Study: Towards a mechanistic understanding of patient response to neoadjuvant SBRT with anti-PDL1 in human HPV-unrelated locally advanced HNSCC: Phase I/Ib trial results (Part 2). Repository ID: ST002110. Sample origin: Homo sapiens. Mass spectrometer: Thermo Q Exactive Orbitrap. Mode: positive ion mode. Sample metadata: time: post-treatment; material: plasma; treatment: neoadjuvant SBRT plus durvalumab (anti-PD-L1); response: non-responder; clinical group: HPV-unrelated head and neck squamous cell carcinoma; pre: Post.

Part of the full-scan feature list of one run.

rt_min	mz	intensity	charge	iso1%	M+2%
1.74	100.957	5.8e4	-	-	-
1.74	103.039	5.7e4	-	-	-
1.74	85.028	5.7e4	-	-	-
1.74	129.055	4.8e4	-	-	-
1.74	127.075	4.4e4	-	-	-
1.74	371.227	3.4e5	-	-	-
1.74	341.180	3.3e5	-	-	-
1.74	400.217	2.7e5	-	-	-
1.74	166.574	2.7e5	-	-	-
1.74	112.519	1.9e5	-	-	-
1.74	138.995	1.3e5	-	-	-
1.74	190.050	8.9e4	-	-	-
1.74	182.012	8.4e4	-	-	-
1.74	112.967	8.4e4	-	-	-
1.74	79.498	8.4e4	-	-	-
1.74	143.107	7.7e4	-	-	-
1.75	421.167	1.9e5	-	-	-
1.75	385.206	1.6e5	-	-	-
1.76	457.176	4.2e5	-	-	-
1.76	560.113	3.8e5	-	-	-
1.76	887.729	2.2e5	-	-	-
1.76	98.014	1.7e5	-	-	-
1.76	217.107	2.8e5	-	-	-
1.76	135.101	2.3e5	-	-	-
1.76	887.652	1.8e5	-	-	-
1.77	260.185	4.3e5	-	-	-
1.77	304.056	4.2e5	-	-	-
1.77	585.270	4.1e5	-	-	-
1.77	263.102	4.1e5	-	-	-
1.77	504.264	3.4e5	-	-	-
1.77	366.111	2.9e5	-	-	-
1.77	449.165	2.9e5	-	-	-
1.77	737.619	2.8e5	-	-	-
1.77	130.050	2.7e5	-	-	-
1.77	190.089	2.0e5	-	-	-
1.77	198.058	2.0e5	-	-	-
1.77	287.100	1.4e5	-	-	-
1.77	824.537	1.3e5	-	-	-
1.77	453.342	3.7e5	-	-	-
1.77	197.128	3.6e5	-	-	-
1.77	371.163	3.0e5	-	-	-
1.77	120.044	2.1e5	-	-	-
1.78	120.025	1.1e5	-	-	-
1.78	171.138	3.4e5	-	-	-
1.78	142.123	1.7e5	-	-	-
1.79	418.170	4.3e5	-	-	-
1.79	193.122	3.9e5	-	-	-
1.79	409.178	3.8e5	-	-	-
1.79	245.149	2.7e5	-	-	-
1.79	591.317	2.6e5	-	-	-
1.79	185.165	2.4e5	-	-	-
1.79	959.439	1.9e5	-	-	-
1.79	85.078	1.9e5	-	-	-
1.79	161.096	1.6e5	-	-	-
1.79	139.018	1.5e5	-	-	-
1.79	387.164	1.2e5	-	-	-
1.79	780.933	1.5e5	-	-	-
1.80	279.131	2.5e5	-	-	-
1.80	251.102	2.4e5	-	-	-
1.80	257.167	2.3e5	-	-	-
1.80	512.175	1.4e5	-	-	-
1.80	360.274	7.2e4	-	-	-
1.80	333.110	2.5e5	-	-	-
1.80	245.138	1.4e5	-	-	-
1.80	215.127	9.8e4	-	-	-
1.80	350.015	8.8e4	-	-	-
1.80	169.086	7.1e4	-	-	-
1.81	211.144	2.9e5	-	-	-
1.81	393.082	2.9e5	-	-	-
1.81	227.010	2.8e5	-	-	-
1.81	402.175	2.6e5	-	-	-
1.81	358.116	1.9e5	-	-	-
1.81	134.060	1.6e5	-	-	-
1.81	69.045	1.5e5	-	-	-
1.81	169.122	1.5e5	-	-	-
1.81	153.091	1.3e5	-	-	-
1.81	93.037	1.3e5	-	-	-
1.81	182.022	1.3e5	-	-	-
1.81	98.961	1.1e5	-	-	-
1.81	182.012	9.6e4	-	-	-
1.81	235.092	9.5e4	-	-	-
1.81	73.065	9.5e4	-	-	-
1.81	142.991	8.2e4	-	-	-
1.81	137.096	8.2e4	-	-	-
1.81	98.096	8.0e4	-	-	-
1.81	97.065	5.8e4	-	-	-
1.82	90.507	4.5e5	-	-	-
1.82	256.169	2.6e5	-	-	-
1.82	112.519	2.6e5	-	-	-
1.82	100.513	1.3e5	-	-	-
1.82	171.099	1.2e5	-	-	-
1.82	280.162	7.4e4	-	-	-
1.82	123.080	7.0e4	-	-	-
1.82	224.988	6.7e4	-	-	-
1.82	165.031	6.6e4	-	-	-
1.82	85.087	6.3e4	-	-	-
1.82	141.091	6.3e4	-	-	-
1.82	309.100	6.0e4	-	-	-
1.82	149.988	5.9e4	-	-	-
1.82	172.531	3.6e5	-	-	-
1.82	117.057	3.0e5	-	-	-
1.82	407.196	2.9e5	-	-	-
1.82	194.115	2.9e5	-	-	-
1.82	342.053	2.6e5	-	-	-
1.82	386.061	2.5e5	-	-	-
1.82	346.066	2.3e5	-	-	-
1.82	548.233	2.3e5	-	-	-
1.82	143.073	2.3e5	-	-	-
1.82	381.028	1.8e5	-	-	-
1.82	183.092	1.8e5	-	-	-
1.82	340.001	1.7e5	-	-	-
1.82	109.101	1.6e5	-	-	-
1.82	300.216	1.6e5	-	-	-
1.82	143.107	1.5e5	-	-	-
1.82	169.076	1.5e5	-	-	-
1.82	230.081	1.4e5	-	-	-
1.82	303.041	1.4e5	-	-	-
1.82	264.133	1.4e5	-	-	-
1.82	173.117	1.3e5	-	-	-
1.82	383.056	1.1e5	-	-	-
1.82	155.993	9.1e4	-	-	-
1.82	337.003	8.4e4	-	-	-
1.82	209.201	8.3e4	-	-	-
1.82	81.520	6.9e4	-	-	-
1.82	192.022	6.2e4	-	-	-
1.83	193.044	4.0e5	-	-	-
1.83	285.063	3.6e5	-	-	-
1.83	617.270	3.6e5	-	-	-
1.83	173.029	3.5e5	2	38	-
1.83	142.065	2.8e5	-	-	-
1.83	592.109	2.7e5	-	-	-
1.83	155.107	2.7e5	-	-	-
1.83	187.063	2.4e5	-	-	-
1.83	346.048	2.3e5	-	-	-
1.83	549.127	2.3e5	-	-	-
1.83	302.059	2.2e5	-	-	-
1.83	171.530	1.9e5	-	-	-
1.83	211.086	1.9e5	-	-	-
1.83	468.115	1.9e5	-	-	-
1.83	193.542	1.8e5	-	-	-
1.83	158.084	1.8e5	-	-	-
1.83	469.113	1.7e5	-	-	-
1.83	114.017	1.6e5	-	-	-
1.83	219.138	1.5e5	-	-	-
1.83	301.060	1.5e5	-	-	-
1.83	194.041	1.5e5	-	-	-
1.83	160.076	1.4e5	-	-	-
1.83	217.191	1.3e5	-	-	-
1.83	402.285	1.2e5	-	-	-
1.83	344.014	1.1e5	-	-	-
1.83	291.071	1.1e5	-	-	-
1.83	103.050	1.1e5	-	-	-
1.83	213.557	1.0e5	-	-	-
1.83	253.115	1.0e5	-	-	-
1.83	339.003	9.7e4	-	-	-
1.83	119.090	8.9e4	-	-	-
1.83	190.979	7.4e4	-	-	-
1.83	378.041	7.4e4	-	-	-
1.83	464.191	3.3e5	-	-	-
1.83	271.165	3.3e5	-	-	-
1.83	302.232	3.2e5	-	-	-
1.83	124.087	3.1e5	-	-	-
1.83	89.507	3.1e5	-	-	-
1.83	91.504	2.6e5	-	-	-
1.83	74.096	2.4e5	-	-	-
1.83	94.045	2.4e5	-	-	-
1.83	346.119	1.7e5	-	-	-
1.83	416.110	1.6e5	-	-	-
1.83	317.138	1.4e5	-	-	-
1.83	120.025	1.3e5	-	-	-
1.83	192.044	1.1e5	-	-	-
1.83	194.130	1.1e5	-	-	-
1.83	426.284	8.6e4	-	-	-
1.83	140.951	8.5e4	-	-	-
1.83	182.018	8.3e4	-	-	-
1.83	112.967	7.4e4	-	-	-
1.83	89.008	7.3e4	-	-	-
1.83	102.055	6.4e4	-	-	-
1.83	123.055	6.1e4	-	-	-
1.84	216.016	2.3e5	-	-	-
1.84	251.185	1.1e5	-	-	-
1.84	188.978	9.1e4	-	-	-
1.84	184.547	2.4e5	-	-	-
1.84	202.216	1.4e5	-	-	-
1.84	116.524	1.0e5	-	-	-
1.84	227.127	8.0e4	-	-	-
1.84	136.112	5.9e4	-	-	-
1.84	95.085	5.0e4	-	-	-
1.84	159.989	4.1e4	-	-	-
1.85	152.070	3.4e5	-	-	-
1.85	400.077	2.1e5	-	-	-
1.85	358.259	2.0e5	-	-	-
1.85	428.300	1.5e5	-	-	-
1.85	122.060	1.5e5	-	-	-
1.85	338.232	1.4e5	-	-	-
1.85	232.010	1.2e5	-	-	-
1.85	154.050	1.1e5	-	-	-
1.85	127.112	1.0e5	-	-	-
1.85	191.107	9.9e4	-	-	-
1.85	262.237	9.4e4	-	-	-
1.85	206.081	8.9e4	-	-	-
1.85	219.174	7.8e4	-	-	-
1.85	270.040	7.8e4	-	-	-
1.85	119.014	6.7e4	-	-	-
1.85	354.932	5.6e4	-	-	-
1.85	159.986	5.2e4	-	-	-
1.85	829.078	4.2e5	1	36	67
1.85	446.003	3.8e5	1	19	51
1.85	110.522	2.4e5	-	-	-
1.85	133.530	1.9e5	-	-	-
1.85	489.028	1.6e5	-	-	-
1.85	81.070	1.5e5	-	-	-
1.85	391.162	1.3e5	-	-	-
1.85	461.148	1.1e5	-	-	-
1.85	209.117	8.2e4	-	-	-
1.85	546.254	8.0e4	-	-	-
1.85	125.529	7.5e4	-	-	-
1.85	128.107	7.4e4	-	-	-
1.85	94.065	4.6e4	-	-	-
1.85	192.976	4.4e4	-	-	-
1.86	183.010	4.1e5	-	-	-
1.86	487.030	3.2e5	-	-	-
1.86	217.979	3.0e5	-	-	-
1.86	153.993	3.0e5	-	-	-
1.86	228.007	1.7e5	-	-	-
1.86	109.022	1.6e5	-	-	-
1.86	95.060	1.5e5	-	-	-
1.86	88.112	1.5e5	-	-	-
1.86	113.071	1.4e5	-	-	-
1.86	380.255	1.4e5	-	-	-
1.86	347.012	1.3e5	-	-	-
1.86	209.013	1.2e5	-	-	-
1.86	224.011	9.4e4	-	-	-
1.86	116.070	9.2e4	-	-	-
1.86	175.075	8.3e4	-	-	-
1.86	198.149	7.7e4	-	-	-
1.86	148.112	6.7e4	-	-	-
1.86	315.134	6.6e4	-	-	-
1.86	185.007	6.5e4	-	-	-
1.86	171.959	6.3e4	-	-	-
1.86	125.096	4.2e4	-	-	-
1.86	244.190	3.2e4	-	-	-
1.86	226.012	3.8e5	-	-	-
1.86	207.017	3.2e5	-	-	-
1.86	360.274	2.6e5	-	-	-
1.86	520.340	2.2e5	1	37	-
1.86	196.017	2.2e5	-	-	-
1.86	525.374	2.0e5	-	-	-
1.86	199.169	1.9e5	-	-	-
1.86	213.983	1.8e5	-	-	-
1.86	308.116	1.7e5	-	-	-
1.86	160.984	1.5e5	-	-	-
1.86	152.995	1.4e5	-	-	-
1.86	145.122	1.4e5	-	-	-
1.86	147.080	1.3e5	-	-	-
1.86	102.066	1.3e5	-	-	-
1.86	334.185	1.3e5	-	-	-
1.86	150.996	1.2e5	-	-	-
1.86	219.976	1.1e5	-	-	-
1.86	178.949	9.8e4	-	-	-
1.86	237.020	9.4e4	-	-	-
1.86	155.994	8.4e4	-	-	-
1.86	135.117	7.8e4	-	-	-
1.86	367.991	7.0e4	-	-	-
1.86	349.007	6.9e4	-	-	-
1.86	89.068	6.5e4	-	-	-
1.86	108.067	5.8e4	-	-	-
1.86	195.122	5.8e4	-	-	-
1.86	212.986	5.4e4	-	-	-
1.86	103.094	4.7e4	-	-	-
1.86	187.133	4.0e4	-	-	-
1.86	196.091	3.9e4	-	-	-
1.87	198.017	3.6e5	-	-	-
1.87	132.035	2.5e5	-	-	-
1.87	208.015	2.0e5	-	-	-
1.87	130.522	1.5e5	-	-	-
1.87	454.315	1.3e5	-	-	-
1.87	108.023	1.0e5	-	-	-
1.87	194.154	6.1e4	-	-	-
1.87	90.055	5.3e4	-	-	-
1.87	223.169	5.3e4	-	-	-
1.87	151.112	5.1e4	-	-	-
1.88	416.072	2.5e5	-	-	-
1.88	86.096	9.9e4	-	-	-
1.88	103.086	4.8e4	-	-	-
1.88	186.149	3.7e4	-	-	-
1.89	340.248	2.7e5	-	-	-
1.89	161.096	2.3e5	-	-	-
1.89	306.151	2.0e5	2	31	-
1.89	105.042	1.7e5	-	-	-
1.89	89.060	1.4e5	-	-	-
1.89	128.070	6.8e4	-	-	-
1.89	118.527	6.4e4	-	-	-
1.89	104.070	4.4e4	-	-	-
1.89	508.375	4.2e4	-	-	-
1.89	480.015	3.5e5	1	28	-
1.89	386.180	3.4e5	-	-	-
1.89	107.070	2.5e5	-	-	-
1.89	330.263	1.4e5	-	-	-
1.89	478.328	1.4e5	-	-	-
1.89	589.234	1.1e5	-	-	-
1.89	598.264	8.6e4	-	-	-
1.89	212.164	8.2e4	-	-	-
1.89	590.233	8.1e4	-	-	-
1.89	130.086	7.1e4	-	-	-
1.89	180.159	6.9e4	-	-	-
1.89	104.105	5.7e4	-	-	-
1.89	841.341	5.6e4	-	-	-
1.89	194.117	4.7e4	-	-	-
1.89	171.138	4.5e4	-	-	-
1.89	146.060	4.1e4	-	-	-
1.90	91.006	4.0e5	-	-	-
1.90	366.263	3.2e5	-	-	-
1.90	184.073	3.0e5	-	-	-
1.90	524.798	2.5e5	2	74	-
1.90	186.131	1.8e5	-	-	-
1.90	185.114	1.7e5	-	-	-
1.90	482.324	1.6e5	-	-	-
1.90	271.274	1.0e5	-	-	-
1.90	599.263	9.8e4	1	50	-
1.90	136.062	9.4e4	-	-	-
1.90	142.123	8.6e4	-	-	-
1.90	132.056	7.7e4	-	-	-
1.90	247.166	7.4e4	-	-	-
1.90	118.028	6.9e4	-	-	-
1.90	193.122	6.6e4	-	-	-
1.90	299.269	6.1e4	-	-	-
1.90	836.615	4.9e4	-	-	-
1.90	175.511	4.5e4	-	-	-
1.90	169.086	4.3e4	-	-	-
1.90	115.073	3.9e4	-	-	-
1.90	301.284	4.4e5	1	13	-
1.90	296.146	3.2e5	2	33	-
1.90	386.289	3.0e5	1	22	-
1.90	81.045	2.9e5	-	-	-
1.90	318.657	2.3e5	-	-	-
1.90	524.299	2.2e5	-	-	-
1.90	318.300	1.3e5	-	-	-
1.90	401.264	8.2e4	-	-	-
1.90	400.763	7.4e4	-	-	-
1.90	104.107	7.1e4	-	-	-
1.90	211.169	5.9e4	-	-	-
1.90	686.567	3.9e4	-	-	-
1.90	141.989	3.8e4	-	-	-
1.91	290.268	3.7e5	-	-	-
1.91	302.214	2.9e5	-	-	-
1.91	363.216	2.5e5	1	26	-
1.91	756.553	1.0e5	-	-	-
1.91	285.289	8.8e4	-	-	-
1.91	730.593	8.4e4	-	-	-
1.91	588.235	8.0e4	-	-	-
1.91	690.561	7.9e4	-	-	-
1.91	140.996	6.9e4	-	-	-
1.91	814.687	6.7e4	-	-	-
1.91	769.593	6.2e4	-	-	-
1.91	307.149	5.6e4	-	-	-
1.91	133.960	5.4e4	-	-	-
1.91	534.295	5.3e4	-	-	-
1.91	526.376	4.8e4	-	-	-
1.91	629.389	4.8e4	-	-	-
1.91	746.604	3.0e4	-	-	-
1.91	458.347	3.3e5	-	-	-
1.91	412.305	1.5e5	-	-	-
1.91	98.984	1.3e5	-	-	-
1.91	140.011	1.3e5	-	-	-
1.91	646.415	1.1e5	-	-	-
1.91	154.122	5.1e4	-	-	-
1.91	343.787	4.6e4	-	-	-
1.91	141.091	3.5e4	-	-	-
1.92	183.078	3.5e5	-	-	-
1.92	90.507	2.5e5	-	-	-
1.92	422.059	2.4e5	-	-	-
1.92	81.033	2.0e5	-	-	-
1.92	461.998	1.9e5	-	-	-
1.92	370.066	1.3e5	-	-	-
1.92	85.067	8.6e4	-	-	-
1.92	152.070	7.6e4	-	-	-
1.92	772.584	5.4e4	-	-	-
1.92	288.290	5.0e4	-	-	-
1.92	281.138	4.1e4	-	-	-
1.92	356.279	4.5e5	-	-	-
1.92	494.145	2.0e5	1	50	-
1.92	493.147	1.9e5	-	-	-
1.92	453.118	1.8e5	-	-	-
1.92	315.012	1.7e5	-	-	-
1.92	317.115	1.4e5	-	-	-
1.92	200.164	1.0e5	-	-	-
1.92	125.000	8.7e4	-	-	-
1.92	734.568	8.2e4	-	-	-
1.92	411.094	8.0e4	-	-	-
1.92	200.237	6.2e4	-	-	-
1.92	466.329	5.4e4	-	-	-
1.92	742.572	5.3e4	-	-	-
1.92	450.120	4.5e4	-	-	-
1.92	369.351	3.0e4	-	-	-
1.93	337.164	3.2e5	-	-	-
1.93	244.190	3.0e5	-	-	-
1.93	377.157	1.9e5	-	-	-
1.93	809.587	1.2e5	-	-	-
1.93	251.127	1.0e5	-	-	-
